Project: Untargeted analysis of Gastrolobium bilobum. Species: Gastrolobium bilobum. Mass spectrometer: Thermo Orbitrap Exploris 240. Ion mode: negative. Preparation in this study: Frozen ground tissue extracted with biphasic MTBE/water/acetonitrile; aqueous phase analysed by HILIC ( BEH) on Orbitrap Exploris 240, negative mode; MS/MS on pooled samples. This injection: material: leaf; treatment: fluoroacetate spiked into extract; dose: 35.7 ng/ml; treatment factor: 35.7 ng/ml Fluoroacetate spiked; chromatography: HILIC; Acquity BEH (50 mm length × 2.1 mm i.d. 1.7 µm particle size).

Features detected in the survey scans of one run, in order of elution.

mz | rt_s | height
290.950 | 149 | 7.5e4
303.912 | 149 | 7.1e4
291.947 | 149 | 6.7e4
335.891 | 149 | 6.6e4
450.839 | 149 | 6.2e4
210.950 | 149 | 5.9e4
235.926 | 149 | 3.6e5
170.871 | 149 | 3.1e5
294.880 | 149 | 2.9e5
289.949 | 149 | 2.1e5
321.899 | 149 | 1.8e5
285.909 | 149 | 1.2e5
354.891 | 149 | 1.1e5
188.888 | 149 | 7.9e4
302.913 | 149 | 7.7e4
372.896 | 149 | 7.4e4
138.907 | 149 | 7.1e4
187.889 | 149 | 7.0e4
275.880 | 149 | 5.4e4
288.937 | 149 | 5.2e4
334.864 | 149 | 5.0e4
160.893 | 149 | 4.9e4
239.903 | 149 | 7.6e4
224.909 | 149 | 7.2e4
91.024 | 149 | 5.3e4
199.007 | 149 | 5.2e4
159.894 | 149 | 5.0e4
183.003 | 149 | 4.8e4
187.861 | 149 | 9.7e4
142.897 | 149 | 9.1e4
160.842 | 149 | 8.5e4
162.839 | 149 | 7.5e4
278.915 | 149 | 5.8e4
98.956 | 149 | 1.3e5
320.828 | 150 | 2.4e5
210.940 | 150 | 9.8e4
289.024 | 150 | 3.5e5
254.894 | 150 | 1.3e5
198.927 | 150 | 1.3e5
112.937 | 150 | 8.2e4
297.985 | 150 | 5.3e4
176.917 | 150 | 3.5e5
314.864 | 150 | 2.5e5
98.964 | 150 | 1.9e5
97.959 | 150 | 1.7e5
314.876 | 150 | 1.4e5
198.919 | 150 | 1.3e5
317.010 | 150 | 7.7e4
79.958 | 150 | 7.4e4
466.764 | 150 | 6.2e4
316.861 | 150 | 6.1e4
230.982 | 150 | 6.2e5
136.863 | 150 | 4.4e5
187.942 | 150 | 4.0e5
346.814 | 150 | 3.9e5
237.888 | 150 | 2.4e5
227.059 | 150 | 1.1e5
233.930 | 150 | 9.7e4
262.946 | 150 | 9.6e4
259.839 | 150 | 8.8e4
164.935 | 150 | 8.0e4
260.950 | 150 | 7.5e4
164.948 | 150 | 5.5e4
330.842 | 150 | 5.5e4
93.008 | 150 | 4.9e5
232.931 | 150 | 3.5e5
216.909 | 150 | 2.5e5
346.978 | 150 | 2.1e5
196.885 | 150 | 2.1e5
229.937 | 150 | 1.7e5
68.002 | 150 | 1.3e5
233.936 | 150 | 1.2e5
66.010 | 150 | 1.1e5
262.902 | 150 | 9.7e4
294.852 | 150 | 9.1e4
390.871 | 150 | 6.7e4
174.937 | 150 | 6.1e5
320.828 | 150 | 3.1e5
318.827 | 150 | 2.7e5
317.828 | 150 | 2.2e5
227.055 | 150 | 1.3e5
91.007 | 150 | 3.6e5
314.829 | 150 | 2.4e5
218.965 | 150 | 2.1e5
68.996 | 150 | 1.3e5
220.962 | 150 | 1.1e5
264.872 | 151 | 6.6e4
91.000 | 151 | 3.1e5
189.858 | 151 | 1.1e5
272.959 | 151 | 6.0e4
310.865 | 151 | 5.7e4
342.815 | 151 | 5.3e4
187.861 | 151 | 1.9e5
162.839 | 151 | 1.1e5
100.904 | 151 | 6.7e4
91.008 | 151 | 3.3e5
160.842 | 151 | 1.1e5
214.880 | 151 | 7.4e4
224.909 | 151 | 1.0e5
183.003 | 151 | 5.6e4
304.909 | 152 | 2.3e5
288.936 | 152 | 6.8e4
404.846 | 152 | 6.0e4
182.974 | 152 | 5.6e4
234.761 | 152 | 5.3e4
102.949 | 152 | 1.5e5
226.966 | 152 | 8.5e4
155.874 | 153 | 6.7e4
191.056 | 153 | 4.8e5
182.978 | 153 | 1.6e5
326.903 | 153 | 7.3e4
338.859 | 153 | 6.5e4
132.992 | 153 | 6.2e5
386.841 | 153 | 1.8e5
232.764 | 153 | 9.5e4
264.881 | 153 | 4.7e4
161.885 | 153 | 8.7e4
82.972 | 153 | 6.4e4
230.766 | 153 | 4.8e4
68.996 | 153 | 1.1e5
294.880 | 153 | 7.2e4
182.975 | 153 | 6.0e4
472.834 | 153 | 5.3e4
227.053 | 153 | 5.0e4
192.059 | 153 | 4.7e4
196.894 | 153 | 8.5e4
108.936 | 153 | 7.1e4
161.046 | 153 | 4.7e4
340.836 | 154 | 6.2e4
183.003 | 154 | 5.4e4
102.949 | 154 | 1.4e5
142.897 | 154 | 9.9e4
190.842 | 154 | 5.3e4
337.861 | 154 | 5.1e4
98.907 | 154 | 2.3e5
68.996 | 154 | 1.4e5
308.864 | 154 | 5.3e4
100.905 | 154 | 9.8e4
207.919 | 154 | 3.6e5
226.802 | 154 | 5.2e4
162.893 | 155 | 6.1e4
240.871 | 155 | 6.0e4
89.024 | 155 | 6.3e5
160.893 | 155 | 5.4e4
113.989 | 155 | 1.1e5
288.937 | 155 | 1.2e5
163.929 | 156 | 7.9e4
328.827 | 156 | 5.2e4
326.830 | 156 | 1.7e5
144.894 | 156 | 5.8e4
172.868 | 156 | 3.2e5
580.802 | 156 | 5.2e4
128.878 | 156 | 8.4e4
182.974 | 156 | 6.1e4
170.871 | 157 | 4.5e5
178.904 | 157 | 5.5e4
176.952 | 157 | 5.4e4
310.858 | 157 | 5.9e4
184.890 | 157 | 5.8e4
100.905 | 157 | 9.6e4
227.055 | 157 | 6.8e4
182.897 | 157 | 2.6e5
146.961 | 157 | 1.4e5
138.907 | 157 | 9.3e4
96.020 | 157 | 5.4e4
242.944 | 157 | 2.1e5
190.888 | 157 | 9.5e4
320.886 | 158 | 5.1e5
178.949 | 158 | 1.1e5
304.915 | 158 | 3.7e5
192.890 | 158 | 4.9e4
136.910 | 158 | 2.4e5
450.844 | 158 | 1.7e5
80.002 | 158 | 5.3e4
225.897 | 158 | 9.9e4
434.871 | 158 | 1.2e5
226.928 | 158 | 9.4e4
187.889 | 158 | 5.8e4
502.859 | 159 | 7.3e4
93.008 | 159 | 4.7e5
372.902 | 159 | 1.4e5
126.881 | 159 | 1.2e5
133.014 | 159 | 9.4e4
227.062 | 159 | 5.0e4
100.905 | 159 | 9.7e4
518.832 | 159 | 8.8e4
388.874 | 159 | 1.5e5
227.059 | 159 | 6.8e4
275.880 | 159 | 8.6e4
183.003 | 159 | 6.2e4
91.024 | 159 | 5.8e4
176.960 | 159 | 5.3e4
175.960 | 160 | 1.5e5
229.874 | 160 | 5.1e4
91.000 | 160 | 4.1e5
239.903 | 160 | 5.8e4
310.931 | 160 | 6.4e4
335.891 | 160 | 5.1e4
440.889 | 160 | 5.0e4
89.024 | 160 | 6.0e5
